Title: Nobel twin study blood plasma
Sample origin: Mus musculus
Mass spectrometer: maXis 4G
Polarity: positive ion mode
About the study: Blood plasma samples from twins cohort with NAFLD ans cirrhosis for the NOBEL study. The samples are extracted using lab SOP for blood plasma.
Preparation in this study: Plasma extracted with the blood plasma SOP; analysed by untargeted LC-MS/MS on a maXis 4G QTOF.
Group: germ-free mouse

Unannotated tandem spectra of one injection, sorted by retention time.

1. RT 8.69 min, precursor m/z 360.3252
strong (>30%): 360.327
medium (5-30%): 83.053 139.006 164.073 168.958 184.959 197.012 267.275 302.026 328.652

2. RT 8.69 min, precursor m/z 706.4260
strong (>30%): 184.074 706.429
medium (5-30%): 95.087 179.071 185.077 281.317 374.284 422.958 688.407 704.408

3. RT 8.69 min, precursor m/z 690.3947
strong (>30%): 184.074
medium (5-30%): 253.299 530.532 690.401
weak (<5%): 193.035 353.105 355.250 406.990 539.074 670.407

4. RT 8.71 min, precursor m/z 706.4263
strong (>30%): 184.074
medium (5-30%): 125.000 704.420 706.434
weak (<5%): 185.079 495.119 579.982

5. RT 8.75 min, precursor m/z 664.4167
strong (>30%): 184.074
medium (5-30%): 106.052 149.111 176.896 185.081 328.127 343.234 435.228 503.354 624.009

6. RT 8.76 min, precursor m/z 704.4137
strong (>30%): 184.075 704.419
medium (5-30%): 185.078 227.104 314.992 369.160 579.972
weak (<5%): 256.901 318.763 489.761

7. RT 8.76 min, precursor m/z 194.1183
strong (>30%): 107.961 135.044 194.120
medium (5-30%): 109.964 145.986 151.950 169.064 169.955 171.965 172.980

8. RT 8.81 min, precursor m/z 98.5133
strong (>30%): 87.005 96.011
medium (5-30%): 78.001 82.999 88.003 88.023 88.891 97.009
weak (<5%): 81.069

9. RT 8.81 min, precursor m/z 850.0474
strong (>30%): 807.999
medium (5-30%): 184.071 216.957 401.959 675.961 758.705 809.009 832.173 832.489 850.045

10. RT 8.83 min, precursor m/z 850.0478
strong (>30%): 184.073 807.998 850.052
medium (5-30%): 227.935 248.917 282.898 497.212 659.328 675.986 809.013

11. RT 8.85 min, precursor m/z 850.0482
strong (>30%): 184.074 808.005
medium (5-30%): 86.098 186.078 212.914 302.991 310.043 543.959 809.005 850.051

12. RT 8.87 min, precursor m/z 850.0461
strong (>30%): 184.074 808.000
medium (5-30%): 212.841 299.927 378.906 465.550 627.979 675.978 809.025 846.550

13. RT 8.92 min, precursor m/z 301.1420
strong (>30%): 301.143
medium (5-30%): 83.052 111.079 119.084 139.071 149.942 155.072 201.116 209.979 265.216

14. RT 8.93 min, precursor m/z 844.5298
strong (>30%): 184.075 807.993
medium (5-30%): 181.985 221.237 319.941 434.014 675.980 725.530 820.839 842.501

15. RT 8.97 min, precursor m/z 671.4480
strong (>30%): 125.000 184.073 393.295
medium (5-30%): 185.083 301.141 336.942 421.737 424.869 477.358 486.019

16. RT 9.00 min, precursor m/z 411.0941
strong (>30%): 411.094
medium (5-30%): 116.040 130.982 137.029 165.914 264.064 363.672 365.168 387.199 406.770

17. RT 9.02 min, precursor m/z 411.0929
strong (>30%): 411.094
medium (5-30%): 127.151 156.043 184.076 196.987 240.107 337.199 341.233 361.188 397.184

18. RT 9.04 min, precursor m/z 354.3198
strong (>30%): 117.074 313.294 331.306
medium (5-30%): 247.920 270.971 296.039 308.161 321.813 349.314 354.321

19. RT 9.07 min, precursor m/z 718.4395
strong (>30%): 184.074 718.436
medium (5-30%): 125.001 185.083
weak (<5%): 366.150 423.967

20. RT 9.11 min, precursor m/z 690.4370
strong (>30%): 184.075
medium (5-30%): 86.097 98.985 125.001 133.086 185.077 642.374 690.434

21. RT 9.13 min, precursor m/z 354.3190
strong (>30%): 313.293 331.297 354.321
medium (5-30%): 99.115 139.079 293.139 304.165 324.249 329.181 339.233

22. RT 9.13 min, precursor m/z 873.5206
strong (>30%): 873.517
medium (5-30%): 184.076 869.575
weak (<5%): 133.948 183.020 218.867 412.078 619.482 801.427 870.589

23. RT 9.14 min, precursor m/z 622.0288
strong (>30%): 622.029
medium (5-30%): 184.074 540.007
weak (<5%): 125.002 269.937 289.942 290.926 475.990 477.990 558.016

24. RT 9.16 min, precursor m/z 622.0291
strong (>30%): 622.029
medium (5-30%): 184.074 540.008
weak (<5%): 245.937 269.935 455.987 475.991 477.986 558.017 620.389

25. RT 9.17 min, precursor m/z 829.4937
strong (>30%): 184.074 829.494
medium (5-30%): 104.106 645.469 825.529
weak (<5%): 546.340 579.287 646.488 678.838 812.537

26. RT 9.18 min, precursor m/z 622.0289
strong (>30%): 184.074 622.029
medium (5-30%): 393.969 540.005 620.393
weak (<5%): 245.936 267.941 331.952 477.994 558.019

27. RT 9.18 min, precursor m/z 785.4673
strong (>30%): 184.074 785.467
medium (5-30%): 185.075 782.569 783.572
weak (<5%): 86.097 781.501

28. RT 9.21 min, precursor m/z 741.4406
strong (>30%): 741.440
medium (5-30%): 184.074
weak (<5%): 89.066 104.108 124.084 140.083 507.244 670.343 737.491 738.485

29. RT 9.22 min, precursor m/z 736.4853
strong (>30%): 184.074 736.489
medium (5-30%): 86.099 185.077 199.099 219.082 265.102 277.220 478.326 529.106

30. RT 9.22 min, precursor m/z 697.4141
strong (>30%): 697.414
weak (<5%): 170.091 184.076 185.081 233.188 271.146 403.194 474.743 624.964 694.471

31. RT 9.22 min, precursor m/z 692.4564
strong (>30%): 184.074 692.461
medium (5-30%): 87.046 104.108 125.001 185.084 186.080 233.188 277.216 690.438

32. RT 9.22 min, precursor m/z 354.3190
strong (>30%): 123.080 295.289 313.292 331.297 349.310 354.323
medium (5-30%): 87.027 97.064 184.052 261.067

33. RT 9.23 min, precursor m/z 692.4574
strong (>30%): 184.074 692.459
medium (5-30%): 86.098 131.076 133.087 177.115 233.189 277.219 690.437
weak (<5%): 278.925

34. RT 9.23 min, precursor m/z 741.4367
strong (>30%): 741.441
medium (5-30%): 184.074 278.221 507.238
weak (<5%): 135.083 141.167 193.113 324.074 509.937 738.426

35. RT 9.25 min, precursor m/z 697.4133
strong (>30%): 697.413
medium (5-30%): 184.073
weak (<5%): 243.119 258.101 315.140 648.372 666.010 693.450 694.450 695.437

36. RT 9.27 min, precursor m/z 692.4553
strong (>30%): 184.073 692.453
medium (5-30%): 89.061 119.089 185.073 253.175 304.034 413.043 420.258 690.443

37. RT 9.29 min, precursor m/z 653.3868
strong (>30%): 653.389
medium (5-30%): 184.073 185.080
weak (<5%): 95.052 236.850 243.082 309.998 403.194 630.595 651.458

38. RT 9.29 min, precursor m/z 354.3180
strong (>30%): 331.303
medium (5-30%): 75.030 113.080 128.100 156.932 240.906 267.164 313.292 332.305 354.322

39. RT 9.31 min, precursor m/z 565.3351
strong (>30%): 565.334
weak (<5%): 103.074 123.042 123.118 184.074 216.086 218.906 287.113 398.762 515.136

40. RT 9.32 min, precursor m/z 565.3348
strong (>30%): 565.334
weak (<5%): 149.014 167.032 184.075 241.067 260.083 271.120 279.158 478.331 562.392

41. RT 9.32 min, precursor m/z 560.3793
strong (>30%): 560.380
medium (5-30%): 149.097 233.190 277.220 321.255 471.749 494.254 515.358 516.360 522.054

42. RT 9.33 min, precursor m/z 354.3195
strong (>30%): 331.306 354.318
medium (5-30%): 163.115 187.997 211.869 295.281 313.288 314.293 325.164 332.314

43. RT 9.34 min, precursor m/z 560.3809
strong (>30%): 277.217 560.379
medium (5-30%): 89.060 177.111 205.111 268.888 341.283 403.221 427.230 515.358

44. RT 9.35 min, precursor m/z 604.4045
strong (>30%): 89.060 133.085 184.074 233.192 604.407
medium (5-30%): 163.073 367.186 465.307 465.359 493.315

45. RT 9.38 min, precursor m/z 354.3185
strong (>30%): 313.296 331.306
medium (5-30%): 99.060 103.057 117.073 147.086 203.053 281.194 295.281 350.320

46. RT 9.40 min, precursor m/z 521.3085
strong (>30%): 521.313
medium (5-30%): 104.108 123.011 184.070 277.216
weak (<5%): 189.019 261.044 292.863 519.152 519.368

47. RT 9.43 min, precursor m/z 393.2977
strong (>30%): 393.295
medium (5-30%): 86.099 181.022 206.122 224.942 241.076 249.034 344.275 355.049 368.286

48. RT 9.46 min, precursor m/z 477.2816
strong (>30%): 477.284
medium (5-30%): 125.021 153.014 169.100 180.979 189.047 195.064 202.954 255.135 474.356

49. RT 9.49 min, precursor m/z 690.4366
strong (>30%): 184.076
medium (5-30%): 133.083 189.051 217.129 320.180 429.704 690.434
weak (<5%): 302.149 596.762 597.041

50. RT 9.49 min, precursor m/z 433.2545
strong (>30%): 433.257
medium (5-30%): 136.935 138.986 166.096 167.015 184.074 374.966 387.252 417.341 431.174

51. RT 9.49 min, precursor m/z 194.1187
strong (>30%): 135.046 194.119
medium (5-30%): 126.093 133.089 149.078 149.942 170.963 172.938 177.128 178.959

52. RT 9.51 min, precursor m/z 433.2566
strong (>30%): 433.257
medium (5-30%): 93.070 94.006 131.976 179.950 194.846 321.211 356.701 394.796 409.279

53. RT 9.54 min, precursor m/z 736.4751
strong (>30%): 184.075
medium (5-30%): 86.097 185.071 733.459 734.562 736.468

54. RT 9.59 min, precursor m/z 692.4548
strong (>30%): 184.075 692.451
medium (5-30%): 223.087 283.266 337.201 373.203 609.216 687.073 689.565 690.573

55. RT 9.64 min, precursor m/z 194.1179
strong (>30%): 135.044 194.119
medium (5-30%): 98.977 107.052 109.962 138.064 149.055 153.948 171.959 172.949

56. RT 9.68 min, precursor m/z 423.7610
strong (>30%): 269.108 369.191 419.260 423.763
medium (5-30%): 86.098 125.000 184.074 251.097 351.186 387.207

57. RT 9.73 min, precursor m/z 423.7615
strong (>30%): 86.098 163.017 184.073 229.072 269.108 296.150 333.175 369.199 387.204 423.760

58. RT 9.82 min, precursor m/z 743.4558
strong (>30%): 743.449
medium (5-30%): 89.060 111.045 184.075 309.278 310.284 320.192 419.230 657.394 741.436

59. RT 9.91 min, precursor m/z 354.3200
strong (>30%): 117.074 184.074 313.287 331.306 332.305
medium (5-30%): 75.029 264.270 295.279 314.296 354.319

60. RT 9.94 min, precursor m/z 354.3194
strong (>30%): 184.076 264.269 331.303 332.308 354.318
medium (5-30%): 77.006 95.018 117.073 313.291 335.295

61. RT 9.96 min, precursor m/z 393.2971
strong (>30%): 393.299
medium (5-30%): 169.055 184.075 189.903 227.130 324.206 359.281 361.200 371.266 391.313

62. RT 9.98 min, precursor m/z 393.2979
strong (>30%): 371.268 393.298
medium (5-30%): 81.072 174.991 198.968 201.009 264.273 330.189 350.299 359.279

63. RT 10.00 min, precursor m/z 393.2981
strong (>30%): 393.297
medium (5-30%): 79.055 125.001 162.950 203.140 254.010 351.864 371.262 371.772 380.269

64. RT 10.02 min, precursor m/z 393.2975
strong (>30%): 393.298
medium (5-30%): 123.981 181.018 216.076 239.082 334.166 349.013 363.264 370.990 380.274

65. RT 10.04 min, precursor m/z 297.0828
strong (>30%): 256.264
medium (5-30%): 89.064 97.031 135.024 257.266
weak (<5%): 79.058 95.052 146.082 200.984 209.012

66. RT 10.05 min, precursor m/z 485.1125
strong (>30%): 485.116
medium (5-30%): 126.017 200.037 209.037 278.994 300.073 355.138 356.886 470.743 483.228

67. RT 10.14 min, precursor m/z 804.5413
strong (>30%): 184.074
medium (5-30%): 125.002 802.511 804.545
weak (<5%): 86.098 185.077

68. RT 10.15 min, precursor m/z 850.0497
strong (>30%): 184.074 807.995
medium (5-30%): 125.001 236.963 299.926 809.008 809.993 846.544 847.548 850.051

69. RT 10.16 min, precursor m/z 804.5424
strong (>30%): 184.074
medium (5-30%): 125.001 804.537
weak (<5%): 86.099 185.078

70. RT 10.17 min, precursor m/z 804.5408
strong (>30%): 184.074
medium (5-30%): 86.097 125.002 804.539
weak (<5%): 802.512

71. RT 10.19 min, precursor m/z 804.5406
strong (>30%): 184.074
medium (5-30%): 125.000 804.541
weak (<5%): 86.098

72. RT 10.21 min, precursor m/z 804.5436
strong (>30%): 184.074
medium (5-30%): 125.001 804.548
weak (<5%): 146.982 185.077

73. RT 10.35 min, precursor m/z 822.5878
strong (>30%): 184.074
medium (5-30%): 185.080 822.592
weak (<5%): 820.535

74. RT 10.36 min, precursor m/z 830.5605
strong (>30%): 184.074
medium (5-30%): 86.098 185.078 830.554
weak (<5%): 812.531 826.526 827.530 828.544

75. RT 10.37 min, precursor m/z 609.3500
strong (>30%): 609.348
medium (5-30%): 155.095 189.044 210.169 283.267 355.191 423.761 430.767 478.322 589.115

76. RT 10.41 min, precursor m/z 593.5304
strong (>30%): 575.529 593.531
medium (5-30%): 77.004 131.004 164.079 310.301 311.321 323.137 478.330 573.769

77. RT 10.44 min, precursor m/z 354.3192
strong (>30%): 184.074 264.272 331.304 354.322
medium (5-30%): 77.007 95.017 131.092 147.084 313.290 314.297

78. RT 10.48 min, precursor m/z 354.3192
strong (>30%): 184.074 264.274 331.303 332.309
medium (5-30%): 77.004 131.089 295.280 313.292 314.295 354.315

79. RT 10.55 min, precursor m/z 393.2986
strong (>30%): 393.299
medium (5-30%): 101.062 353.281 371.764
weak (<5%): 109.086 193.078 281.176 331.299 355.277 391.202

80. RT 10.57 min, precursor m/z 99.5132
strong (>30%): 87.003 88.005 96.010 97.012
medium (5-30%): 78.998

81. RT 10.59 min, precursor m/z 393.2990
strong (>30%): 393.300
medium (5-30%): 156.999 211.069 222.151 253.103 354.282 359.284 371.264 380.275
weak (<5%): 137.053

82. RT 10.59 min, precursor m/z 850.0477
strong (>30%): 184.074 807.999
medium (5-30%): 125.002 146.985 276.976 443.259 675.990 809.001 809.048 850.048

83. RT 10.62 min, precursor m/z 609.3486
strong (>30%): 609.348
medium (5-30%): 184.072 248.901 264.178 275.211 313.987 329.157 479.325 572.729 607.329

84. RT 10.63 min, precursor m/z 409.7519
strong (>30%): 83.088 86.096 337.166 341.182 409.749
medium (5-30%): 152.077 178.099 251.116 307.115 371.278

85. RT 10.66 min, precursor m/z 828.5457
strong (>30%): 184.073
medium (5-30%): 125.003 185.079
weak (<5%): 826.603

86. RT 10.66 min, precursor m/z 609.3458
strong (>30%): 609.348
medium (5-30%): 101.100 121.105 125.000 376.161 381.203 424.762 476.330 478.333 574.674

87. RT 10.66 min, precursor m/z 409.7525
strong (>30%): 86.096 151.019 164.993 209.162 258.047 341.179 342.212 361.232 371.269 408.211

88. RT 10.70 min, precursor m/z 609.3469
strong (>30%): 140.069 184.076 197.118 295.121 349.024 385.835 389.236 557.379 571.313 607.319

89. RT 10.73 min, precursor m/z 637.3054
strong (>30%): 337.026 581.249 582.242 637.302
medium (5-30%): 147.119 227.045 393.093 469.120 525.184 526.186

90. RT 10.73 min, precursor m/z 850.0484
strong (>30%): 184.073 808.000
medium (5-30%): 163.897 502.329 597.237 659.291 809.002 846.544 847.545 850.045

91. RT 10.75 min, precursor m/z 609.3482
strong (>30%): 609.347
medium (5-30%): 123.040 123.999 171.062 183.023 219.139 431.266 445.086 462.337 559.179

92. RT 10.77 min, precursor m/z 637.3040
strong (>30%): 337.025 393.083 637.306
medium (5-30%): 184.076 259.144 478.331 581.265 582.251 634.407 635.145

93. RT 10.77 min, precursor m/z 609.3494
strong (>30%): 609.350
medium (5-30%): 223.126 255.116 261.147 337.160 353.159 445.128 519.294 607.315 607.362

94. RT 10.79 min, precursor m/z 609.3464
strong (>30%): 609.343
medium (5-30%): 158.090 185.080 215.145 237.977 271.114 311.291 425.245 554.654 607.324

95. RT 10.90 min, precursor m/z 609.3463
strong (>30%): 609.346
medium (5-30%): 123.083 181.086 203.015 243.156 361.152 373.219 478.341 607.310 607.488

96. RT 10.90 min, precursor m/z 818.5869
strong (>30%): 184.073
medium (5-30%): 86.100 185.079 814.624 816.589 818.594
weak (<5%): 815.541

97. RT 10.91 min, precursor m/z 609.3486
strong (>30%): 609.351
medium (5-30%): 155.069 175.078 184.075 211.140 320.981 410.306 448.129 478.336 607.323

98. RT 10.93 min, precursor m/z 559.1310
strong (>30%): 559.132
medium (5-30%): 373.104
weak (<5%): 184.074 209.028 223.067 225.060 227.045 357.073 358.068 374.101

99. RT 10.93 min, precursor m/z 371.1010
strong (>30%): 266.999 285.008 355.072
medium (5-30%): 91.060 129.055 147.068 250.967 299.060 356.064 357.068

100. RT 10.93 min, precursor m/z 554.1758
strong (>30%): 223.065 225.045 266.998 285.010 299.063 355.075 356.072 371.101 372.103
medium (5-30%): 207.035
